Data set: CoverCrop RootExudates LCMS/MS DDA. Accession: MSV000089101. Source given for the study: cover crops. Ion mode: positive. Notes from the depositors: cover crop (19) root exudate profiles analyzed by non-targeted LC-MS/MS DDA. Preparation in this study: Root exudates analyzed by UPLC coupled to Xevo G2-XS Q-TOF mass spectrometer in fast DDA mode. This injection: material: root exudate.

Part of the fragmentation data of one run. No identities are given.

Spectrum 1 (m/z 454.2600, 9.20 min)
{137.142, 8}
{140.028, 7}
{153.137, 16}
{155.015, 5}
{161.098, 6}
{175.037, 6}
{203.180, 5}
{240.768, 5}
{245.205, 10}
{253.109, 5}
{256.096, 10}
{260.132, 11}
{273.148, 5}
{293.224, 6}
{303.111, 6}
{307.098, 5}
{313.274, 100}
{314.269, 22}
{314.284, 18}
{315.199, 9}
{317.168, 5}
{331.150, 9}
{336.678, 7}
{353.149, 5}
{367.178, 8}
{369.283, 5}
{372.138, 9}
{379.193, 5}
{387.154, 5}
{391.286, 5}
{395.116, 6}
{410.289, 5}
{412.225, 6}
{413.069, 5}
{414.228, 5}
{414.277, 6}

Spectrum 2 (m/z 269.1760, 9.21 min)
{55.058, 4}
{66.072, 6}
{67.057, 4}
{67.062, 4}
{79.060, 4}
{91.059, 5}
{107.086, 6}
{107.096, 6}
{109.097, 4}
{109.113, 10}
{135.114, 11}
{137.134, 5}
{141.082, 12}
{143.089, 5}
{149.133, 4}
{155.139, 5}
{161.061, 5}
{163.154, 7}
{166.075, 9}
{171.104, 4}
{177.171, 5}
{190.048, 5}
{195.122, 5}
{199.100, 5}
{200.110, 7}
{212.153, 5}
{214.122, 12}
{222.136, 16}
{228.093, 9}
{228.142, 16}
{237.146, 12}
{237.160, 9}
{252.176, 100}
{254.071, 5}
{254.098, 5}
{254.159, 7}

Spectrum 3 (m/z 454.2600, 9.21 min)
{111.115, 4}
{119.000, 6}
{127.070, 4}
{128.062, 6}
{142.028, 7}
{142.965, 4}
{144.955, 4}
{155.018, 17}
{155.146, 4}
{173.134, 9}
{175.143, 9}
{235.112, 4}
{236.196, 5}
{243.148, 7}
{257.158, 10}
{260.168, 5}
{267.135, 5}
{280.197, 6}
{281.173, 5}
{282.271, 6}
{282.284, 4}
{312.014, 6}
{313.273, 100}
{314.267, 9}
{314.287, 5}
{348.232, 5}
{353.182, 9}
{353.856, 7}
{363.280, 5}
{370.113, 5}
{386.231, 4}
{413.202, 5}
{414.151, 8}
{418.213, 5}
{419.308, 5}
{436.215, 5}

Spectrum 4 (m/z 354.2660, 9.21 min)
{95.008, 7}
{99.080, 6}
{99.105, 6}
{100.114, 9}
{136.128, 7}
{138.128, 8}
{152.141, 12}
{152.149, 32}
{165.169, 7}
{166.158, 15}
{173.147, 10}
{187.037, 6}
{188.086, 10}
{201.170, 10}
{206.169, 7}
{206.190, 9}
{208.205, 100}
{209.208, 20}
{210.878, 14}
{218.187, 20}
{236.197, 51}
{236.209, 53}
{237.203, 14}
{238.160, 8}
{239.127, 6}
{249.151, 6}
{254.877, 17}
{255.876, 5}
{257.130, 17}
{267.162, 7}
{283.121, 7}
{308.288, 9}
{312.204, 8}
{313.168, 6}
{313.210, 10}
{338.337, 7}

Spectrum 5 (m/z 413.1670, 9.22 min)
{81.071, 25}
{83.083, 24}
{110.037, 19}
{110.045, 19}
{125.111, 24}
{133.098, 30}
{149.088, 24}
{185.130, 19}
{187.145, 26}
{201.152, 56}
{206.087, 20}
{210.085, 26}
{216.083, 24}
{218.925, 66}
{244.169, 19}
{247.129, 47}
{256.253, 19}
{281.163, 35}
{288.808, 20}
{301.224, 19}
{305.034, 20}
{307.175, 20}
{326.177, 19}
{327.192, 31}
{331.137, 42}
{331.182, 21}
{332.138, 53}
{345.254, 24}
{372.167, 43}
{372.191, 100}
{372.230, 39}
{373.180, 42}
{373.194, 92}
{373.236, 40}
{385.268, 20}

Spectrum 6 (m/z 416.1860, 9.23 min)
{71.080, 10}
{110.060, 9}
{159.125, 10}
{177.119, 9}
{191.112, 12}
{192.114, 13}
{206.149, 11}
{208.960, 12}
{221.139, 15}
{226.886, 9}
{233.137, 11}
{257.822, 11}
{261.136, 12}
{261.147, 22}
{262.151, 13}
{275.186, 21}
{282.127, 36}
{292.145, 10}
{293.147, 10}
{297.270, 11}
{298.283, 13}
{305.201, 11}
{306.938, 9}
{328.835, 10}
{334.828, 22}
{334.845, 9}
{335.187, 10}
{357.252, 16}
{358.248, 9}
{371.248, 14}
{375.161, 40}
{375.176, 100}
{375.245, 33}
{375.270, 10}
{376.251, 23}
{399.236, 15}

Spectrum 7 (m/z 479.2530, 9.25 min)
{77.038, 18}
{112.086, 11}
{124.089, 11}
{137.095, 11}
{140.068, 16}
{150.063, 11}
{153.087, 14}
{184.126, 10}
{195.215, 10}
{198.061, 10}
{207.143, 24}
{216.141, 13}
{237.070, 11}
{238.150, 10}
{293.255, 11}
{310.183, 16}
{337.021, 21}
{351.139, 10}
{351.198, 11}
{359.917, 11}
{369.755, 20}
{370.851, 10}
{371.221, 100}
{372.228, 16}
{375.700, 16}
{378.162, 11}
{379.203, 10}
{392.212, 12}
{413.194, 12}
{415.210, 10}
{417.327, 11}
{421.317, 11}
{425.298, 13}
{439.230, 36}
{439.271, 28}
{446.371, 18}

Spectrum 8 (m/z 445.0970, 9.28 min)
{104.995, 8}
{105.069, 15}
{117.070, 8}
{123.115, 29}
{123.121, 24}
{137.140, 12}
{141.129, 9}
{156.142, 10}
{157.109, 17}
{161.140, 11}
{177.129, 11}
{187.149, 9}
{190.096, 9}
{191.147, 13}
{194.120, 8}
{211.161, 12}
{216.150, 7}
{254.218, 10}
{264.188, 15}
{270.999, 7}
{272.209, 15}
{272.232, 15}
{281.190, 12}
{282.198, 23}
{291.162, 9}
{299.164, 10}
{302.985, 9}
{329.256, 9}
{381.106, 38}
{385.205, 9}
{385.874, 10}
{399.124, 100}
{400.113, 53}
{404.222, 8}
{427.220, 8}
{427.285, 19}

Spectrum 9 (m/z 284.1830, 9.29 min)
{83.080, 10}
{105.073, 9}
{107.094, 11}
{113.025, 19}
{122.070, 9}
{149.133, 16}
{157.115, 21}
{165.074, 9}
{167.085, 9}
{168.103, 26}
{168.111, 11}
{170.109, 9}
{174.056, 9}
{179.074, 9}
{181.046, 9}
{185.121, 14}
{197.046, 13}
{197.126, 10}
{198.050, 22}
{208.050, 9}
{211.065, 12}
{214.133, 12}
{214.159, 10}
{225.071, 100}
{225.130, 9}
{226.083, 24}
{228.135, 14}
{239.045, 14}
{239.086, 67}
{239.191, 9}
{243.136, 15}
{253.137, 10}
{266.187, 44}
{266.205, 18}
{268.129, 79}
{268.141, 36}

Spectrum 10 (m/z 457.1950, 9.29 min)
{123.038, 5}
{138.062, 5}
{199.117, 4}
{201.064, 3}
{207.043, 5}
{213.080, 4}
{213.160, 4}
{219.220, 4}
{228.076, 4}
{229.091, 5}
{242.156, 6}
{244.116, 8}
{269.173, 3}
{277.183, 9}
{296.210, 5}
{335.155, 13}
{335.167, 9}
{339.799, 4}
{347.126, 4}
{353.176, 4}
{354.105, 4}
{354.152, 4}
{357.155, 4}
{360.188, 5}
{376.177, 100}
{380.202, 6}
{394.192, 10}
{401.188, 3}
{411.063, 4}
{417.242, 4}
{438.122, 5}

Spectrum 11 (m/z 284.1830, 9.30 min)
{94.031, 8}
{94.075, 6}
{95.085, 8}
{112.038, 16}
{112.046, 5}
{113.024, 6}
{113.032, 29}
{119.080, 6}
{120.096, 10}
{132.078, 7}
{148.092, 7}
{163.080, 6}
{168.104, 9}
{168.114, 10}
{185.119, 11}
{187.116, 6}
{190.969, 6}
{191.088, 6}
{196.097, 6}
{197.044, 17}
{203.128, 6}
{212.065, 5}
{223.150, 8}
{225.075, 31}
{226.080, 9}
{226.126, 28}
{236.143, 6}
{238.153, 7}
{239.091, 100}
{242.166, 5}
{243.143, 12}
{253.104, 9}
{266.189, 13}
{267.164, 10}
{268.122, 57}
{268.143, 31}

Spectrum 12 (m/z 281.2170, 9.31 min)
{67.056, 35}
{69.070, 20}
{81.071, 35}
{85.027, 23}
{91.054, 21}
{95.084, 36}
{98.979, 31}
{107.086, 85}
{107.094, 39}
{132.094, 25}
{133.066, 20}
{134.098, 20}
{147.114, 22}
{149.063, 23}
{149.134, 21}
{152.100, 28}
{153.021, 25}
{158.153, 98}
{158.162, 25}
{160.079, 32}
{173.133, 21}
{175.157, 28}
{182.082, 35}
{202.055, 78}
{203.054, 100}
{211.138, 23}
{224.141, 33}
{225.126, 26}
{231.218, 37}
{240.147, 22}
{248.073, 27}
{248.125, 31}
{253.193, 21}
{263.105, 21}
{264.168, 23}
{281.217, 61}

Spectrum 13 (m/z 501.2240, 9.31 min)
{110.034, 59}
{110.041, 41}
{123.042, 44}
{137.031, 15}
{142.121, 13}
{195.108, 36}
{207.209, 14}
{209.079, 24}
{210.084, 100}
{210.091, 35}
{211.085, 15}
{222.149, 12}
{223.129, 16}
{225.098, 22}
{243.115, 19}
{245.037, 15}
{283.100, 13}
{297.087, 16}
{299.139, 28}
{302.246, 13}
{307.161, 12}
{313.138, 12}
{314.914, 17}
{315.147, 24}
{335.105, 15}
{358.164, 41}
{399.716, 17}
{412.281, 14}
{416.308, 19}
{419.110, 38}
{419.133, 61}
{420.128, 18}
{455.321, 22}
{456.246, 19}
{461.241, 24}
{490.736, 16}

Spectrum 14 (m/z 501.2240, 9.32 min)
{109.101, 19}
{110.029, 8}
{110.038, 39}
{123.039, 23}
{123.050, 30}
{124.078, 8}
{149.024, 9}
{187.148, 7}
{200.202, 7}
{209.075, 7}
{209.083, 8}
{210.088, 100}
{211.087, 8}
{214.095, 19}
{263.191, 8}
{280.182, 10}
{313.135, 12}
{315.155, 8}
{316.168, 17}
{328.126, 7}
{354.304, 8}
{362.112, 12}
{395.890, 9}
{397.177, 23}
{420.125, 8}
{427.099, 8}
{441.295, 18}
{441.321, 10}
{443.250, 11}
{461.257, 8}
{465.285, 7}
{483.260, 8}

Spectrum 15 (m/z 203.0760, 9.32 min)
{103.054, 17}
{105.066, 20}
{105.072, 55}
{115.055, 32}
{117.067, 13}
{119.083, 18}
{121.061, 41}
{121.068, 30}
{127.059, 26}
{128.062, 44}
{130.073, 15}
{131.049, 22}
{133.100, 31}
{141.074, 25}
{142.073, 23}
{142.080, 42}
{145.066, 66}
{146.071, 100}
{147.080, 36}
{152.069, 22}
{153.069, 13}
{155.089, 13}
{157.112, 13}
{159.081, 36}
{159.092, 13}
{160.054, 14}
{160.087, 26}
{161.059, 21}
{161.097, 95}
{169.062, 15}
{169.070, 16}
{170.071, 47}
{174.068, 71}
{174.079, 15}
{175.079, 14}
{185.091, 13}

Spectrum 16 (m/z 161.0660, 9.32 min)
{77.037, 8}
{77.042, 9}
{78.039, 8}
{89.082, 5}
{91.054, 23}
{91.062, 14}
{92.052, 5}
{93.064, 4}
{103.052, 8}
{103.061, 9}
{105.071, 90}
{106.076, 8}
{106.082, 13}
{107.049, 10}
{115.056, 7}
{116.062, 15}
{117.065, 4}
{117.074, 31}
{118.078, 4}
{121.065, 100}
{127.056, 20}
{128.064, 31}
{128.073, 5}
{130.076, 4}
{131.050, 94}
{131.082, 4}
{131.089, 11}
{132.058, 25}
{133.103, 27}
{134.075, 4}
{134.107, 6}
{141.071, 4}
{145.065, 88}
{146.064, 16}
{146.078, 74}
{147.072, 7}

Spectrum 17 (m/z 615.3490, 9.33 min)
{122.104, 52}
{134.056, 46}
{140.070, 39}
{141.068, 41}
{202.118, 57}
{206.133, 54}
{215.118, 63}
{221.155, 39}
{232.149, 67}
{275.134, 100}
{288.201, 43}
{321.003, 39}
{327.255, 43}
{337.252, 67}
{354.849, 39}
{357.144, 41}
{357.170, 61}
{415.101, 41}
{419.128, 48}
{421.259, 41}
{428.143, 96}
{467.818, 61}
{474.267, 57}
{479.667, 52}
{485.883, 39}
{524.811, 54}
{540.778, 83}
{545.484, 76}
{551.245, 50}
{575.064, 43}
{575.186, 43}
{575.231, 57}
{578.247, 41}
{581.360, 100}
{582.214, 43}
{598.018, 59}

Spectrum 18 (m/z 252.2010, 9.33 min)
{67.057, 14}
{83.091, 22}
{84.077, 10}
{95.090, 27}
{98.102, 31}
{100.113, 11}
{121.034, 12}
{126.068, 13}
{137.135, 27}
{139.069, 11}
{151.109, 13}
{151.147, 10}
{154.076, 21}
{165.072, 11}
{165.079, 13}
{166.129, 14}
{168.088, 11}
{168.976, 11}
{181.140, 10}
{194.108, 10}
{208.126, 10}
{208.181, 11}
{209.083, 10}
{209.094, 10}
{211.124, 10}
{222.134, 100}
{223.117, 31}
{223.140, 13}
{234.135, 16}
{234.223, 19}
{235.079, 11}
{235.121, 13}
{237.029, 11}
{237.163, 13}
{238.082, 25}
{250.216, 12}

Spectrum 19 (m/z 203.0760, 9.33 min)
{105.067, 28}
{105.075, 37}
{115.056, 20}
{117.072, 12}
{121.066, 68}
{127.057, 18}
{128.062, 54}
{129.068, 13}
{131.045, 19}
{131.052, 19}
{132.060, 11}
{133.064, 20}
{133.100, 15}
{135.086, 11}
{141.069, 32}
{142.075, 56}
{143.084, 21}
{145.064, 58}
{145.074, 28}
{146.074, 100}
{147.084, 24}
{157.110, 11}
{158.069, 20}
{158.081, 14}
{159.081, 27}
{160.049, 17}
{160.089, 23}
{161.093, 16}
{161.100, 44}
{169.068, 16}
{170.069, 20}
{170.079, 16}
{173.066, 13}
{174.067, 49}
{185.094, 18}
{188.080, 11}

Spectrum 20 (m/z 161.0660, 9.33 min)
{77.039, 14}
{79.053, 20}
{91.049, 6}
{91.057, 39}
{92.058, 8}
{93.072, 4}
{103.054, 16}
{103.061, 11}
{105.071, 100}
{106.069, 4}
{107.040, 7}
{108.093, 9}
{115.055, 35}
{116.060, 14}
{116.069, 9}
{117.063, 7}
{117.070, 23}
{117.082, 16}
{118.072, 9}
{121.064, 54}
{121.071, 29}
{121.078, 7}
{124.040, 4}
{127.059, 11}
{128.060, 27}
{131.050, 93}
{132.053, 11}
{133.105, 9}
{133.128, 6}
{141.069, 12}
{143.086, 9}
{145.065, 75}
{146.067, 20}
{146.073, 71}
{146.083, 10}
{147.079, 15}

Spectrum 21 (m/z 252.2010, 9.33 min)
{82.067, 25}
{95.088, 98}
{99.044, 31}
{100.910, 26}
{109.104, 53}
{109.109, 35}
{113.054, 23}
{127.068, 24}
{129.070, 29}
{136.108, 23}
{137.142, 54}
{145.097, 26}
{151.895, 29}
{156.058, 30}
{163.057, 23}
{166.117, 31}
{170.023, 100}
{171.886, 76}
{197.138, 41}
{210.109, 36}
{222.083, 34}
{222.128, 29}
{223.105, 52}
{223.135, 51}
{224.137, 23}
{224.147, 59}
{225.120, 46}
{236.057, 25}
{237.148, 76}
{237.160, 29}
{238.156, 23}
{250.217, 23}

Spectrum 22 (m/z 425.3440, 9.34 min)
{99.041, 8}
{110.101, 10}
{113.061, 7}
{119.090, 9}
{170.998, 6}
{183.047, 9}
{183.099, 7}
{186.125, 9}
{200.138, 6}
{257.151, 7}
{267.174, 6}
{273.174, 6}
{279.181, 8}
{288.099, 8}
{299.218, 8}
{310.296, 13}
{311.074, 7}
{311.157, 10}
{313.214, 6}
{320.223, 14}
{322.290, 8}
{322.310, 100}
{323.319, 14}
{325.291, 12}
{335.205, 8}
{339.188, 8}
{343.133, 9}
{349.208, 10}
{357.152, 13}
{368.281, 14}
{380.212, 11}
{383.126, 7}
{385.120, 12}
{385.168, 8}
{386.119, 8}
{394.875, 7}

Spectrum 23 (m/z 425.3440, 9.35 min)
{96.077, 7}
{109.048, 7}
{121.106, 5}
{133.108, 14}
{187.133, 7}
{207.075, 5}
{217.099, 5}
{252.986, 5}
{267.175, 5}
{293.199, 5}
{295.292, 5}
{297.177, 7}
{301.219, 7}
{309.984, 5}
{322.312, 100}
{323.319, 21}
{329.135, 5}
{333.814, 5}
{339.123, 12}
{341.180, 7}
{341.248, 13}
{351.216, 9}
{355.095, 17}
{357.141, 7}
{357.160, 21}
{358.148, 5}
{366.229, 7}
{366.240, 5}
{368.227, 8}
{368.273, 5}
{369.144, 6}
{385.121, 11}
{385.179, 5}
{391.270, 6}
{407.241, 11}
{407.277, 5}

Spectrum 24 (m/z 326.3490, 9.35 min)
{184.201, 7}
{186.222, 100}
{187.227, 8}
{240.149, 10}
{279.164, 7}
{285.108, 13}
{286.207, 9}
{286.219, 9}

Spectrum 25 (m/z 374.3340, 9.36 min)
{58.063, 4}
{74.062, 4}
{88.075, 8}
{93.072, 6}
{118.086, 8}
{121.050, 6}
{122.082, 8}
{174.096, 5}
{177.133, 7}
{209.130, 4}
{224.126, 4}
{227.132, 5}
{227.141, 5}
{236.097, 13}
{236.210, 4}
{249.126, 4}
{252.146, 13}
{259.106, 5}
{266.993, 8}
{289.029, 8}
{292.054, 4}
{293.197, 4}
{306.378, 18}
{314.063, 4}
{317.139, 5}
{326.343, 100}
{326.399, 5}
{327.343, 12}
{333.192, 4}
{333.272, 8}
{334.234, 11}
{334.857, 4}
{346.251, 4}
{356.323, 4}
{357.263, 6}
{374.339, 6}

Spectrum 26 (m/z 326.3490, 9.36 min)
{81.074, 7}
{85.106, 5}
{186.222, 100}
{187.226, 11}
{286.211, 16}

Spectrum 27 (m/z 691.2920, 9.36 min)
{145.056, 6}
{164.926, 6}
{249.173, 7}
{290.096, 6}
{357.126, 6}
{357.146, 27}
{358.145, 6}
{358.156, 12}
{359.125, 8}
{372.200, 6}
{375.163, 7}
{429.164, 5}
{438.698, 10}
{459.145, 5}
{526.148, 7}
{585.259, 8}
{602.200, 7}
{609.327, 5}
{615.136, 6}
{617.026, 10}
{631.359, 6}
{633.386, 6}
{643.345, 9}
{660.208, 7}
{673.034, 6}
{677.079, 8}
{691.302, 100}

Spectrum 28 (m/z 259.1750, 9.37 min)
{56.058, 19}
{69.072, 26}
{79.057, 26}
{83.088, 21}
{93.078, 34}
{95.015, 29}
{95.085, 37}
{108.064, 30}
{117.068, 23}
{118.917, 23}
{120.075, 22}
{123.083, 16}
{133.066, 17}
{136.927, 29}
{141.007, 25}
{141.068, 26}
{145.101, 34}
{147.087, 25}
{148.064, 17}
{150.129, 18}
{159.069, 19}
{177.094, 18}
{177.113, 19}
{179.088, 33}
{185.102, 19}
{190.152, 21}
{191.091, 37}
{201.039, 34}
{201.056, 31}
{203.162, 31}
{244.121, 23}
{245.112, 22}
{245.125, 100}
{245.137, 26}
{248.075, 21}
{254.963, 18}

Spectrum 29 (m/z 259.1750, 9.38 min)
{67.056, 12}
{69.071, 11}
{77.010, 10}
{85.034, 21}
{96.055, 35}
{103.056, 16}
{109.102, 11}
{118.918, 10}
{119.092, 14}
{121.109, 18}
{127.033, 12}
{131.085, 12}
{135.123, 20}
{136.925, 11}
{141.006, 9}
{147.087, 21}
{156.096, 28}
{157.098, 15}
{157.105, 13}
{159.083, 11}
{159.098, 16}
{161.101, 10}
{175.072, 13}
{203.085, 10}
{217.140, 10}
{219.176, 10}
{231.756, 12}
{233.024, 10}
{243.167, 9}
{245.121, 100}

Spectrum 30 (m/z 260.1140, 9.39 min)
{87.027, 7}
{91.052, 5}
{95.085, 6}
{105.074, 9}
{106.076, 6}
{117.069, 8}
{140.110, 9}
{149.038, 6}
{170.110, 7}
{173.009, 5}
{177.064, 8}
{178.953, 7}
{186.118, 5}
{213.029, 5}
{217.080, 6}
{218.111, 5}
{224.145, 5}
{230.063, 6}
{230.101, 7}
{231.078, 8}
{241.087, 9}
{244.175, 5}
{245.121, 100}
{246.102, 5}
{246.117, 4}
{246.129, 23}

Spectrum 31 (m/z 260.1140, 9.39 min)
{81.959, 7}
{83.088, 12}
{92.050, 7}
{93.067, 7}
{95.051, 8}
{112.010, 11}
{121.083, 8}
{129.031, 19}
{135.062, 11}
{135.114, 11}
{136.914, 8}
{136.930, 24}
{141.072, 9}
{145.093, 7}
{148.093, 10}
{150.135, 9}
{160.997, 8}
{168.985, 10}
{189.077, 9}
{191.086, 8}
{201.050, 14}
{204.118, 8}
{205.154, 31}
{206.203, 10}
{213.125, 8}
{216.094, 10}
{218.062, 8}
{218.112, 9}
{225.150, 8}
{228.098, 10}
{243.030, 8}
{245.021, 8}
{245.123, 100}
{246.094, 8}
{258.120, 8}
{258.132, 10}

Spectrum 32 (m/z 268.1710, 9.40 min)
{95.087, 25}
{98.985, 100}
{105.073, 31}
{121.108, 79}
{126.034, 32}
{128.062, 22}
{135.122, 22}
{151.145, 94}
{155.127, 23}
{164.066, 25}
{165.070, 41}
{171.105, 22}
{178.946, 28}
{184.118, 27}
{184.144, 71}
{185.127, 26}
{195.113, 82}
{196.091, 22}
{200.132, 27}
{201.054, 29}
{203.083, 24}
{208.118, 29}
{209.103, 24}
{211.146, 22}
{223.130, 29}
{231.128, 31}
{234.041, 28}
{239.135, 24}
{251.068, 27}
{252.078, 41}
{252.175, 27}
{253.105, 23}
{253.148, 30}
{253.189, 23}
{265.096, 23}
{268.171, 24}

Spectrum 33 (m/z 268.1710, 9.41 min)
{80.051, 29}
{80.962, 27}
{93.066, 24}
{98.103, 34}
{98.989, 24}
{105.032, 33}
{107.083, 57}
{131.010, 27}
{135.117, 27}
{136.059, 24}
{140.921, 34}
{145.013, 45}
{165.066, 24}
{182.090, 38}
{183.102, 30}
{184.122, 24}
{185.117, 60}
{185.126, 27}
{185.137, 26}
{186.043, 34}
{190.067, 48}
{195.076, 24}
{195.118, 34}
{198.128, 32}
{207.080, 29}
{214.153, 30}
{223.142, 30}
{224.145, 32}
{225.114, 46}
{225.145, 37}
{227.201, 27}
{228.235, 40}
{250.152, 32}
{252.179, 29}
{253.091, 100}
{266.190, 29}

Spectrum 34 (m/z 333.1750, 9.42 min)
{81.068, 4}
{81.075, 6}
{109.111, 12}
{125.071, 6}
{147.050, 4}
{150.058, 4}
{161.061, 5}
{163.076, 6}
{165.053, 20}
{166.170, 5}
{185.138, 6}
{186.105, 5}
{187.127, 7}
{191.156, 5}
{199.120, 4}
{207.158, 4}
{219.132, 7}
{219.181, 4}
{224.159, 5}
{227.146, 4}
{229.120, 9}
{235.113, 6}
{249.119, 5}
{249.133, 5}
{257.164, 7}
{259.171, 4}
{261.136, 7}
{261.178, 11}
{273.193, 6}
{287.174, 9}
{289.179, 100}
{291.153, 4}
{293.198, 4}
{297.185, 4}
{305.141, 5}
{315.227, 4}

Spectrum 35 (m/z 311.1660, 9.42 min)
{91.059, 22}
{93.068, 39}
{95.047, 21}
{95.083, 20}
{98.098, 26}
{109.095, 29}
{115.052, 28}
{120.089, 35}
{125.016, 38}
{133.109, 48}
{135.117, 22}
{147.078, 28}
{149.130, 38}
{169.099, 24}
{175.108, 23}
{179.083, 22}
{183.176, 21}
{188.051, 27}
{188.122, 22}
{205.152, 22}
{207.114, 21}
{212.062, 21}
{214.220, 29}
{224.071, 22}
{224.121, 100}
{239.096, 31}
{249.214, 20}
{252.148, 20}
{256.143, 22}
{262.125, 32}
{265.028, 24}
{269.124, 36}
{270.151, 23}
{278.094, 26}
{279.121, 48}
{294.194, 27}

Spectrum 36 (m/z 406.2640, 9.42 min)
{88.025, 26}
{94.961, 72}
{104.994, 20}
{137.137, 24}
{141.020, 20}
{169.995, 25}
{177.127, 28}
{183.042, 21}
{193.152, 45}
{207.095, 30}
{207.102, 41}
{207.115, 21}
{215.182, 21}
{226.087, 19}
{241.149, 25}
{251.135, 21}
{260.221, 22}
{290.218, 22}
{294.150, 19}
{307.202, 25}
{316.162, 21}
{319.153, 19}
{320.203, 75}
{325.131, 19}
{361.044, 20}
{363.334, 31}
{365.191, 57}
{365.239, 20}
{365.282, 26}
{366.140, 44}
{366.174, 23}
{366.268, 29}
{367.134, 24}
{388.276, 100}
{388.304, 36}
{389.151, 23}

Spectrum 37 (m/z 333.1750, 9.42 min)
{95.072, 2}
{109.099, 12}
{123.116, 2}
{123.128, 4}
{129.068, 3}
{137.058, 2}
{137.097, 2}
{151.155, 3}
{165.055, 10}
{165.069, 6}
{166.060, 2}
{181.084, 4}
{190.178, 2}
{191.073, 2}
{191.139, 3}
{193.108, 5}
{197.135, 5}
{209.138, 3}
{215.105, 5}
{215.147, 3}
{219.139, 6}
{223.148, 3}
{227.179, 2}
{231.135, 2}
{243.182, 4}
{259.177, 3}
{263.147, 3}
{269.155, 3}
{287.155, 6}
{287.216, 2}
{289.182, 100}
{290.186, 14}
{292.142, 2}
{293.186, 4}
{315.193, 3}
{316.213, 7}

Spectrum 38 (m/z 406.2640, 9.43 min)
{80.954, 24}
{105.078, 25}
{121.102, 45}
{123.051, 22}
{124.113, 22}
{150.060, 32}
{166.971, 28}
{166.978, 22}
{173.137, 47}
{191.109, 26}
{217.102, 24}
{223.150, 24}
{243.097, 73}
{249.130, 21}
{263.145, 26}
{290.116, 30}
{294.184, 21}
{304.125, 27}
{307.218, 21}
{320.112, 26}
{323.274, 100}
{330.021, 21}
{347.208, 28}
{361.329, 23}
{362.344, 32}
{363.275, 22}
{365.119, 23}
{365.141, 47}
{365.213, 27}
{366.138, 51}
{366.154, 34}
{366.193, 46}
{389.224, 26}
{389.283, 25}
{389.301, 51}
{406.266, 22}

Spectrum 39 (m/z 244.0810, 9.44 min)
{85.044, 52}
{91.053, 47}
{118.065, 30}
{119.087, 33}
{120.960, 42}
{121.098, 40}
{141.983, 42}
{143.973, 43}
{148.105, 33}
{164.132, 30}
{177.026, 52}
{189.029, 32}
{202.062, 38}
{202.072, 32}
{202.084, 94}
{203.092, 40}
{217.089, 44}
{217.102, 73}
{228.084, 75}
{229.096, 40}
{230.073, 30}
{230.117, 100}
{239.125, 37}

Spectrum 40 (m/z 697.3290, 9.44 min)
{110.042, 3}
{123.043, 3}
{210.088, 35}
{219.137, 4}
{310.135, 3}
{323.106, 3}
{363.309, 3}
{383.073, 3}
{394.982, 5}
{409.168, 3}
{409.187, 9}
{410.181, 3}
{411.205, 14}
{425.925, 3}
{428.125, 3}
{438.200, 3}
{454.247, 3}
{519.297, 3}
{522.941, 3}
{525.006, 3}
{552.146, 3}
{557.283, 3}
{560.079, 3}
{593.847, 4}
{595.377, 3}
{597.286, 3}
{598.287, 6}
{599.133, 3}
{613.060, 3}
{634.220, 3}
{652.312, 3}
{653.295, 3}
{661.355, 9}
{697.337, 100}
